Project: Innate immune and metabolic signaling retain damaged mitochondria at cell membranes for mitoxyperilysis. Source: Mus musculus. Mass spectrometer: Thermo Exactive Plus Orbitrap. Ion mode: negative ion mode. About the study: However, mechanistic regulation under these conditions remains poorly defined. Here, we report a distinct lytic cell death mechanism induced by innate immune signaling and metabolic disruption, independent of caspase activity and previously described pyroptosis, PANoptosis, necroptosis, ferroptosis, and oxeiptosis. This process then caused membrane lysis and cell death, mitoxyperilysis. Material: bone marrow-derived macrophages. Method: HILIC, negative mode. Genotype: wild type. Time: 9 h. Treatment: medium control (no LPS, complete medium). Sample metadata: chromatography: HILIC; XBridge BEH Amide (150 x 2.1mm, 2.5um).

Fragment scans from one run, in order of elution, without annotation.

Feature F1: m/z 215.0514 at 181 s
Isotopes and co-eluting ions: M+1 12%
DOMINANT, >60%: 215.0517
TRACE, <5%: 58.8948	63.9559	104.0965	140.9499	151.0399

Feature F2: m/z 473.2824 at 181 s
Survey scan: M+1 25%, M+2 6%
DOMINANT, >60%: 473.2830
TRACE, <5%: 54.9528	115.1523	301.3637	322.8108	326.9420	338.1206	391.6829	423.9067	451.2369

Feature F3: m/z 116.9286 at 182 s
DOMINANT, >60%: 116.9286
MINOR, 5-25%: 99.9258

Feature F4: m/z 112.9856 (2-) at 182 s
DOMINANT, >60%: 68.9953
MINOR, 5-25%: 112.9857
TRACE, <5%: 81.9530

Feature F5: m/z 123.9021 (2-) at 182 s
DOMINANT, >60%: 123.9021
TRACE, <5%: 123.9347

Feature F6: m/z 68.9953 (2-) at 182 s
DOMINANT, >60%: 68.9954
TRACE, <5%: 50.0128	50.2140	50.5979	50.9462	53.9732	55.1260	55.2957	56.2514	56.4480	57.2676	58.2652	58.9677	59.4162	64.8777	73.3715

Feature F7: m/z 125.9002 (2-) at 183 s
DOMINANT, >60%: 125.8999
TRACE, <5%: 91.6336

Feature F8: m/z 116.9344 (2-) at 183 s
DOMINANT, >60%: 99.9259

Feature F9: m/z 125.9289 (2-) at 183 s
DOMINANT, >60%: 125.8999
MAJOR, 25-60%: 125.9290

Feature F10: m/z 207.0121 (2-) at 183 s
DOMINANT, >60%: 207.0122
MINOR, 5-25%: 79.9571	143.0504
TRACE, <5%: 64.6002	80.9649	90.0718	99.0452	100.2074	102.0848	103.9568	112.8041	120.4029	129.5480	132.3094	143.0083	147.9466	195.8981	201.4604

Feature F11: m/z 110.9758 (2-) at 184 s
DOMINANT, >60%: 110.9758
MINOR, 5-25%: 79.9571
TRACE, <5%: 80.9650	95.9523

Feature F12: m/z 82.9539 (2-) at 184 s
DOMINANT, >60%: 82.9539
TRACE, <5%: 66.9588	91.6321

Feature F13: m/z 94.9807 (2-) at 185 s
DOMINANT, >60%: 94.9808
MAJOR, 25-60%: 79.9571
TRACE, <5%: 55.1512	76.9697	91.6320

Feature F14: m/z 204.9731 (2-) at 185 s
DOMINANT, >60%: 204.9734
TRACE, <5%: 51.0753	57.6996	63.9094	75.7876	79.9571	98.5786	99.3321	108.1457	111.7408	125.0245	141.0114	161.6945	161.7637	171.3839	192.9137	194.7754	218.2474

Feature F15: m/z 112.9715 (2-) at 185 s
DOMINANT, >60%: 68.9953	112.9717
MINOR, 5-25%: 81.9529
TRACE, <5%: 97.9481

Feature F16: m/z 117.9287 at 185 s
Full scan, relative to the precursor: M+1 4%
DOMINANT, >60%: 117.9288
MINOR, 5-25%: 100.9260
TRACE, <5%: 53.8998	78.8751

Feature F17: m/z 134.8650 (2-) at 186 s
DOMINANT, >60%: 134.8655
TRACE, <5%: 51.9970	57.8196	69.3709	69.5674	71.1267	73.8424	79.8191	82.7126	86.2162	91.6334	139.0019	145.1528

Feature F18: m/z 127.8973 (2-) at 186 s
DOMINANT, >60%: 127.8974
TRACE, <5%: 57.6993	64.6356	67.4024	130.5706

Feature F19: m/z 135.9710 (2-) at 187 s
DOMINANT, >60%: 135.9711
MINOR, 5-25%: 80.9650
TRACE, <5%: 105.9606	109.9421

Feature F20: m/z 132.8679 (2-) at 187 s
DOMINANT, >60%: 132.8680
TRACE, <5%: 53.4468	69.6942	74.6884	77.3804	86.1753	86.4673	114.8705	126.5078	137.0996	137.1682

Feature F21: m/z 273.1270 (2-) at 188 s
DOMINANT, >60%: 96.9601
MAJOR, 25-60%: 273.1272	449.2946
MINOR, 5-25%: 450.2973
TRACE, <5%: 91.6341	152.9866	183.1390

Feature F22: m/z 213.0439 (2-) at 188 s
DOMINANT, >60%: 213.0442
MINOR, 5-25%: 96.9601
TRACE, <5%: 50.9038	56.8441	62.7111	69.9619	73.1698	75.3503	77.9435	78.0696	84.1841	84.9435	87.9619	91.6321	114.9365	149.0608	181.0172	204.9784

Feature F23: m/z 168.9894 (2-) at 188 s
DOMINANT, >60%: 168.9895
MAJOR, 25-60%: 134.8656
MINOR, 5-25%: 58.1247	67.5105	77.9205	88.2926	96.9602	107.1865	110.9758	125.8864	127.3500	132.8681	140.8707	145.5156	151.6379	151.9413	160.0872	176.4618

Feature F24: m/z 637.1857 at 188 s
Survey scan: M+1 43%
DOMINANT, >60%: 307.0978
MAJOR, 25-60%: 161.0247
MINOR, 5-25%: 57.0340	250.0639

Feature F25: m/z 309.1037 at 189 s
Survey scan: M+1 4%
DOMINANT, >60%: 162.0280	252.0697	309.1040
MAJOR, 25-60%: 161.0246	163.0295
MINOR, 5-25%: 57.0340	58.0374	250.0637	251.0671
TRACE, <5%: 59.0383	117.0348	224.0799	225.0827

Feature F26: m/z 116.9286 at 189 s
DOMINANT, >60%: 116.9287
MINOR, 5-25%: 99.9259

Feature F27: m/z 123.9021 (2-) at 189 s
DOMINANT, >60%: 123.9022
TRACE, <5%: 123.9344

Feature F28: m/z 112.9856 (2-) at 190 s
DOMINANT, >60%: 68.9954
MAJOR, 25-60%: 81.9529
MINOR, 5-25%: 81.9614	82.9607	97.9481

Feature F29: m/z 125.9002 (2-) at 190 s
DOMINANT, >60%: 125.8999
MAJOR, 25-60%: 125.9290

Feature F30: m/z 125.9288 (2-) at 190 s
DOMINANT, >60%: 125.9290
TRACE, <5%: 91.6336
